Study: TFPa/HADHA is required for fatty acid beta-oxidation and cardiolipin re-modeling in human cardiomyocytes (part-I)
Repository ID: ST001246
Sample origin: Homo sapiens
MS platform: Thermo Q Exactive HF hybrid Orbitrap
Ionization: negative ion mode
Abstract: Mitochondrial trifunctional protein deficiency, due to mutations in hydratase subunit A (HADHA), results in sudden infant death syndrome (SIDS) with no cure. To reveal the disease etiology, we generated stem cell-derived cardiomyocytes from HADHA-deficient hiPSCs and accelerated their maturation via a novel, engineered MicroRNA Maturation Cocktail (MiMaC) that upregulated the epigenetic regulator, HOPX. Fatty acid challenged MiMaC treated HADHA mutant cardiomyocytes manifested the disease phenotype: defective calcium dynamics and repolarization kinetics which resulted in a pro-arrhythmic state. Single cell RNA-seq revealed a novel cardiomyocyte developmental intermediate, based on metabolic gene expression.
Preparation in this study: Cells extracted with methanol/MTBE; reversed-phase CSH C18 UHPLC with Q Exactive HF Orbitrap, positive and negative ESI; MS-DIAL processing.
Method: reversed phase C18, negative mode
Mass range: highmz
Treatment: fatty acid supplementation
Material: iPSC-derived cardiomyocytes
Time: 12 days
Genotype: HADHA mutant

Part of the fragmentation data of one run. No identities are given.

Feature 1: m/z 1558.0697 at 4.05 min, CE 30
peak 883.537 / 100
peak 735.986 / 10
peak 711.088 / 12
peak 304.242 / 39
peak 303.232 / 22
peak 281.248 / 42
peak 241.013 / 37
peak 227.258 / 11
peak 115.972 / 9
peak 107.277 / 11
peak 82.113 / 10
peak 78.958 / 10

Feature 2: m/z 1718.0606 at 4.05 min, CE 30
peak 884.542 / 85
peak 883.530 / 94
peak 834.533 / 43
peak 833.517 / 73
peak 817.704 / 22
peak 816.609 / 19
peak 393.533 / 19
peak 304.237 / 100
peak 303.230 / 19
peak 281.248 / 45
peak 241.011 / 20
peak 237.653 / 17
peak 78.958 / 19
peak 74.997 / 19
peak 71.693 / 21

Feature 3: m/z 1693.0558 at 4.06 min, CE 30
peak 1537.395 / 49
peak 884.543 / 74
peak 667.803 / 47
peak 623.756 / 49
peak 427.071 / 47
peak 304.265 / 94
peak 304.224 / 77
peak 294.394 / 45
peak 288.808 / 42
peak 281.249 / 100
peak 241.012 / 63
peak 191.514 / 46
peak 152.995 / 54
peak 112.413 / 37
peak 109.760 / 52
peak 90.392 / 47
peak 84.179 / 39
peak 80.569 / 37
peak 75.527 / 39

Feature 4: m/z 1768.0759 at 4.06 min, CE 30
peak 1761.790 / 26
peak 1195.811 / 29
peak 884.540 / 91
peak 883.534 / 57
peak 863.607 / 25
peak 714.243 / 42
peak 304.263 / 100
peak 281.248 / 92
peak 241.011 / 51
peak 231.814 / 23
peak 222.422 / 25
peak 185.582 / 25
peak 149.276 / 26
peak 148.027 / 21
peak 128.711 / 23
peak 115.178 / 26
peak 96.072 / 27
peak 95.920 / 19
peak 83.341 / 20
peak 78.958 / 28

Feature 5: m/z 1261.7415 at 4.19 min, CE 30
peak 1212.205 / 24
peak 1201.725 / 33
peak 1179.742 / 23
peak 710.911 / 35
peak 312.070 / 81
peak 304.256 / 56
peak 290.089 / 48
peak 251.126 / 22
peak 231.104 / 24
peak 113.023 / 21
peak 87.008 / 100

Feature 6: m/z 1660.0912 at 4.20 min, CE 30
peak 1515.119 / 15
peak 885.554 / 100
peak 713.234 / 53
peak 325.217 / 15
peak 310.968 / 16
peak 305.249 / 53
peak 304.257 / 72
peak 281.249 / 59

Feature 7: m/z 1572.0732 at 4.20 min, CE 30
peak 1026.366 / 9
peak 711.143 / 16
peak 709.132 / 10
peak 682.530 / 10
peak 464.865 / 12
peak 304.251 / 47
peak 303.234 / 15
peak 283.264 / 19
peak 282.252 / 13
peak 281.249 / 100
peak 245.287 / 9
peak 175.050 / 9
peak 129.597 / 10
peak 128.405 / 10
peak 98.531 / 8

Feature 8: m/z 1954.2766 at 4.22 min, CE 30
peak 1335.017 / 39
peak 304.265 / 100
peak 290.087 / 83
peak 175.899 / 39
peak 138.610 / 45
peak 100.677 / 34
peak 95.597 / 39
peak 87.007 / 65
peak 85.110 / 34
peak 82.561 / 36
peak 71.938 / 31

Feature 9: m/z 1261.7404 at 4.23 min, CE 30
peak 1201.711 / 26
peak 1179.743 / 33
peak 1081.160 / 28
peak 651.872 / 27
peak 561.788 / 25
peak 383.079 / 28
peak 318.027 / 25
peak 312.071 / 100
peak 304.259 / 90
peak 304.226 / 34
peak 246.786 / 25
peak 197.844 / 25
peak 87.008 / 45

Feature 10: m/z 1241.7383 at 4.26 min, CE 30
peak 1241.725 / 44
peak 1227.393 / 23
peak 1038.653 / 24
peak 740.400 / 27
peak 710.949 / 33
peak 438.002 / 22
peak 422.181 / 18
peak 314.859 / 19
peak 304.267 / 37
peak 304.229 / 42
peak 194.201 / 21
peak 161.045 / 19
peak 149.082 / 18
peak 133.919 / 17
peak 113.023 / 100
peak 101.023 / 21
peak 85.092 / 20

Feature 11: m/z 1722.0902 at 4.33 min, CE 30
peak 1563.877 / 17
peak 1384.036 / 16
peak 886.544 / 27
peak 885.554 / 100
peak 835.531 / 99
peak 305.248 / 32
peak 304.252 / 70
peak 281.248 / 83
peak 255.233 / 64
peak 252.913 / 15
peak 241.013 / 57
peak 152.995 / 26
peak 92.539 / 14
peak 82.006 / 13
peak 81.478 / 16
peak 78.958 / 23

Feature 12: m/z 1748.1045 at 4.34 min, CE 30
peak 912.559 / 14
peak 911.572 / 100
peak 835.530 / 74
peak 733.546 / 9
peak 714.366 / 14
peak 429.018 / 10
peak 386.274 / 9
peak 341.651 / 9
peak 331.265 / 20
peak 304.240 / 58
peak 281.248 / 81
peak 255.234 / 14
peak 241.012 / 51
peak 152.995 / 12
peak 96.925 / 9
peak 78.958 / 16

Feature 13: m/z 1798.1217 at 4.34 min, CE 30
peak 1579.950 / 20
peak 1216.879 / 18
peak 911.566 / 27
peak 885.543 / 35
peak 714.069 / 26
peak 623.386 / 19
peak 524.954 / 18
peak 331.266 / 21
peak 304.238 / 100
peak 295.592 / 16
peak 281.246 / 53
peak 272.723 / 16
peak 248.724 / 19
peak 241.011 / 32
peak 211.179 / 16
peak 70.042 / 14

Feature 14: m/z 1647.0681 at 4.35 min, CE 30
peak 1116.721 / 20
peak 843.925 / 20
peak 362.350 / 22
peak 304.249 / 100
peak 249.794 / 21
peak 148.135 / 19
peak 135.221 / 21
peak 96.739 / 17

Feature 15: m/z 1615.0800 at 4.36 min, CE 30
peak 1576.625 / 24
peak 873.179 / 21
peak 835.529 / 30
peak 426.170 / 18
peak 304.257 / 100
peak 109.235 / 18
peak 102.295 / 18
peak 89.875 / 16
peak 83.012 / 17

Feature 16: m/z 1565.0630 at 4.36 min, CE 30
peak 835.530 / 100
peak 832.156 / 17
peak 819.644 / 18
peak 711.226 / 21
peak 485.399 / 18
peak 304.262 / 23
peak 283.266 / 22
peak 281.247 / 32
peak 241.015 / 17
peak 232.963 / 17
peak 134.466 / 19
peak 72.153 / 19

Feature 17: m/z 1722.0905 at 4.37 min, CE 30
peak 1043.691 / 7
peak 953.545 / 7
peak 886.547 / 8
peak 885.548 / 100
peak 835.539 / 67
peak 780.081 / 8
peak 764.826 / 7
peak 713.965 / 12
peak 583.657 / 9
peak 575.314 / 7
peak 417.242 / 8
peak 305.247 / 24
peak 304.254 / 39
peak 283.263 / 10
peak 281.250 / 53
peak 255.233 / 14
peak 241.013 / 56
peak 202.369 / 6
peak 152.995 / 15
peak 93.169 / 6
peak 78.958 / 11
peak 70.193 / 6

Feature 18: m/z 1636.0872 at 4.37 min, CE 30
peak 1115.210 / 29
peak 791.299 / 39
peak 727.164 / 33
peak 711.171 / 39
peak 483.578 / 29
peak 341.404 / 33
peak 304.263 / 100
peak 304.227 / 54
peak 265.485 / 32
peak 213.677 / 33
peak 152.146 / 29
peak 135.814 / 27
peak 125.087 / 35
peak 77.872 / 27

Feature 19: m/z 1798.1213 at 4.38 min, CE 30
peak 1633.106 / 18
peak 1370.283 / 19
peak 912.567 / 65
peak 911.566 / 100
peak 886.548 / 63
peak 885.543 / 33
peak 779.393 / 17
peak 745.165 / 16
peak 714.210 / 42
peak 676.293 / 15
peak 662.497 / 15
peak 579.306 / 17
peak 395.449 / 14
peak 376.613 / 16
peak 304.254 / 94
peak 303.235 / 23
peak 283.263 / 22
peak 281.248 / 26
peak 241.012 / 74
peak 202.342 / 13
peak 176.267 / 14
peak 78.958 / 19
peak 75.268 / 14
peak 71.874 / 18

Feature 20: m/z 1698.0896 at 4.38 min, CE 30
peak 861.544 / 74
peak 835.536 / 80
peak 711.124 / 26
peak 417.238 / 24
peak 406.526 / 22
peak 360.919 / 22
peak 304.259 / 54
peak 283.262 / 23
peak 281.250 / 100
peak 241.012 / 33
peak 190.241 / 19
peak 152.995 / 24
peak 129.306 / 23
peak 111.551 / 18
peak 78.958 / 35

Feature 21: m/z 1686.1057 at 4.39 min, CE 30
peak 885.551 / 100
peak 799.265 / 6
peak 714.097 / 12
peak 481.089 / 6
peak 304.236 / 25
peak 303.233 / 21
peak 293.888 / 5
peak 283.265 / 22
peak 269.344 / 5
peak 257.526 / 5
peak 252.225 / 6
peak 241.012 / 11
peak 223.002 / 5
peak 205.847 / 5
peak 158.051 / 6
peak 152.994 / 5
peak 87.887 / 5
peak 72.999 / 5

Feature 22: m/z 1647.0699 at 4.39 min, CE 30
peak 1423.420 / 25
peak 885.550 / 100
peak 732.655 / 19
peak 714.212 / 29
peak 376.681 / 18
peak 307.434 / 20
peak 304.265 / 52
peak 304.225 / 73
peak 283.264 / 22
peak 194.407 / 18
peak 147.901 / 18
peak 108.076 / 19
peak 101.848 / 17

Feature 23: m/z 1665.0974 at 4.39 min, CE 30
peak 886.545 / 44
peak 885.545 / 42
peak 304.258 / 100
peak 304.224 / 31
peak 303.233 / 40
peak 283.265 / 45
peak 241.015 / 34
peak 237.770 / 24
peak 221.698 / 27
peak 161.240 / 27
peak 144.266 / 27
peak 135.208 / 29
peak 96.572 / 25

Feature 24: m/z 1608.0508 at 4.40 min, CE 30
peak 1301.092 / 23
peak 885.547 / 100
peak 837.337 / 22
peak 713.680 / 38
peak 649.048 / 21
peak 349.336 / 20
peak 304.231 / 70
peak 283.264 / 29
peak 261.741 / 18
peak 211.565 / 18
peak 184.298 / 20
peak 154.280 / 18
peak 126.260 / 19
peak 101.752 / 21

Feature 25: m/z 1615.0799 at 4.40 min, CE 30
peak 1013.119 / 19
peak 711.200 / 21
peak 304.248 / 100
peak 218.214 / 18
peak 174.911 / 16
peak 104.623 / 16

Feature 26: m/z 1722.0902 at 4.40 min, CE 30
peak 1343.621 / 4
peak 885.550 / 100
peak 836.072 / 3
peak 835.539 / 76
peak 581.308 / 7
peak 553.282 / 4
peak 419.259 / 16
peak 410.773 / 3
peak 304.256 / 16
peak 303.233 / 28
peak 297.040 / 4
peak 283.265 / 47
peak 281.249 / 20
peak 255.233 / 18
peak 253.218 / 5
peak 241.011 / 45
peak 226.602 / 3
peak 223.001 / 17
peak 152.995 / 22
peak 108.806 / 3
peak 102.582 / 3
peak 78.958 / 25
peak 72.144 / 3

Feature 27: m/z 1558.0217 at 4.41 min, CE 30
peak 885.553 / 100
peak 711.124 / 43
peak 304.265 / 66
peak 304.224 / 55
peak 253.844 / 27
peak 252.750 / 27
peak 165.031 / 29
peak 155.205 / 28
peak 107.157 / 25
peak 106.503 / 27
peak 88.517 / 24
peak 82.062 / 24

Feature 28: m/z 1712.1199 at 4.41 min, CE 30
peak 1437.916 / 28
peak 1262.995 / 30
peak 1070.430 / 29
peak 885.545 / 100
peak 866.163 / 28
peak 711.159 / 29
peak 455.421 / 27
peak 454.733 / 27
peak 333.441 / 27
peak 331.457 / 24
peak 314.202 / 26
peak 304.268 / 44
peak 289.300 / 21
peak 283.266 / 43
peak 272.225 / 24
peak 241.012 / 49
peak 135.662 / 26
peak 109.491 / 21
peak 71.674 / 22

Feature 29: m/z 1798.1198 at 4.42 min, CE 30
peak 972.750 / 22
peak 912.567 / 75
peak 911.565 / 97
peak 886.552 / 99
peak 885.552 / 87
peak 713.362 / 39
peak 581.311 / 24
peak 530.597 / 19
peak 377.493 / 20
peak 304.256 / 100
peak 303.234 / 34
peak 283.266 / 34
peak 241.012 / 65
peak 209.013 / 19
peak 91.214 / 18
peak 85.903 / 19
peak 78.958 / 28

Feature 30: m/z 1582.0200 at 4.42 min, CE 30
peak 1365.541 / 54
peak 1165.930 / 48
peak 885.543 / 58
peak 711.190 / 64
peak 304.229 / 100
peak 96.764 / 44
peak 75.075 / 41

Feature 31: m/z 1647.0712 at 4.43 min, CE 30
peak 1226.348 / 20
peak 886.556 / 32
peak 885.549 / 61
peak 714.121 / 23
peak 704.070 / 17
peak 304.235 / 100
peak 283.265 / 32
peak 241.012 / 27
peak 231.219 / 16
peak 181.709 / 14
peak 173.594 / 14
peak 165.143 / 15
peak 163.555 / 15
peak 122.559 / 15
peak 84.391 / 14
peak 74.820 / 15

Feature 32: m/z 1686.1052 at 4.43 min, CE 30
peak 886.548 / 67
peak 885.549 / 82
peak 869.735 / 24
peak 711.151 / 30
peak 652.897 / 19
peak 304.237 / 100
peak 283.264 / 73
peak 271.173 / 17
peak 257.688 / 24
peak 241.011 / 34
peak 149.307 / 19
peak 108.058 / 20

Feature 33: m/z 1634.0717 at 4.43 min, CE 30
peak 1157.440 / 20
peak 885.545 / 100
peak 711.066 / 23
peak 601.557 / 18
peak 566.735 / 22
peak 501.818 / 20
peak 489.640 / 20
peak 304.248 / 98
peak 303.231 / 29
peak 283.263 / 35
peak 268.331 / 20
peak 247.625 / 17
peak 241.012 / 24
peak 148.861 / 18
peak 94.651 / 20
peak 85.341 / 20
peak 74.294 / 25
peak 71.485 / 19

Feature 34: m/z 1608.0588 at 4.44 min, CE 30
peak 886.552 / 100
peak 885.552 / 73
peak 714.169 / 15
peak 304.240 / 75
peak 303.232 / 22
peak 283.264 / 53
peak 241.011 / 50
peak 152.995 / 24
peak 101.843 / 12
peak 78.958 / 14
peak 77.212 / 10

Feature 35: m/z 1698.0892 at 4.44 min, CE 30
peak 967.218 / 13
peak 886.547 / 70
peak 885.558 / 90
peak 419.252 / 17
peak 306.165 / 12
peak 304.242 / 85
peak 303.231 / 17
peak 283.264 / 100
peak 266.856 / 14
peak 241.012 / 45
peak 157.264 / 14
peak 152.994 / 47
peak 100.853 / 12
peak 85.596 / 12
peak 85.504 / 12
peak 78.957 / 20

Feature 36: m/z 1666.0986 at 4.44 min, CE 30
peak 886.551 / 52
peak 885.535 / 40
peak 714.295 / 39
peak 304.268 / 95
peak 304.226 / 100
peak 283.263 / 26
peak 279.784 / 24
peak 248.898 / 24
peak 203.057 / 23
peak 103.842 / 25
peak 94.595 / 22
peak 89.344 / 24
peak 71.843 / 22

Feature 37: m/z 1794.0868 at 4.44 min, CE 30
peak 1546.446 / 28
peak 1461.146 / 25
peak 1265.149 / 37
peak 1168.215 / 27
peak 886.563 / 49
peak 885.546 / 95
peak 711.147 / 33
peak 464.991 / 26
peak 324.857 / 25
peak 304.260 / 72
peak 303.234 / 33
peak 283.263 / 100
peak 241.010 / 32
peak 152.717 / 29

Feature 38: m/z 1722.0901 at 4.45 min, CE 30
peak 1352.284 / 7
peak 1127.302 / 6
peak 885.554 / 100
peak 835.538 / 84
peak 833.757 / 7
peak 713.190 / 12
peak 581.314 / 8
peak 304.269 / 11
peak 304.229 / 15
peak 303.232 / 32
peak 283.264 / 78
peak 281.247 / 9
peak 253.217 / 33
peak 241.011 / 61
peak 223.002 / 7
peak 220.135 / 6
peak 192.027 / 7
peak 192.007 / 6
peak 152.995 / 14
peak 105.106 / 5
peak 102.869 / 5
peak 99.928 / 5
peak 96.968 / 9
peak 94.087 / 5
peak 86.521 / 5
peak 80.169 / 5
peak 78.958 / 35
peak 72.424 / 6

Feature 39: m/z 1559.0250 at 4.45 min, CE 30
peak 971.540 / 52
peak 847.417 / 50
peak 669.692 / 50
peak 474.944 / 54
peak 384.638 / 51
peak 328.753 / 49
peak 304.266 / 100
peak 304.227 / 96
peak 281.012 / 43
peak 259.347 / 42
peak 195.978 / 42
peak 127.151 / 43
peak 123.983 / 45
peak 113.446 / 52
peak 108.386 / 45
peak 89.844 / 45
peak 74.454 / 49

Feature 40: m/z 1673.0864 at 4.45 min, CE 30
peak 886.556 / 100
peak 885.547 / 41
peak 869.246 / 21
peak 862.561 / 21
peak 713.545 / 31
peak 584.324 / 21
peak 304.251 / 100
peak 303.235 / 33
peak 283.265 / 82
peak 281.248 / 37
peak 273.121 / 17
peak 260.455 / 18
peak 246.214 / 17
peak 241.012 / 71
peak 234.695 / 17
peak 213.497 / 16
peak 203.297 / 17
peak 189.269 / 19
peak 152.995 / 27
peak 128.151 / 15
peak 89.082 / 16
peak 79.041 / 16
peak 78.958 / 26
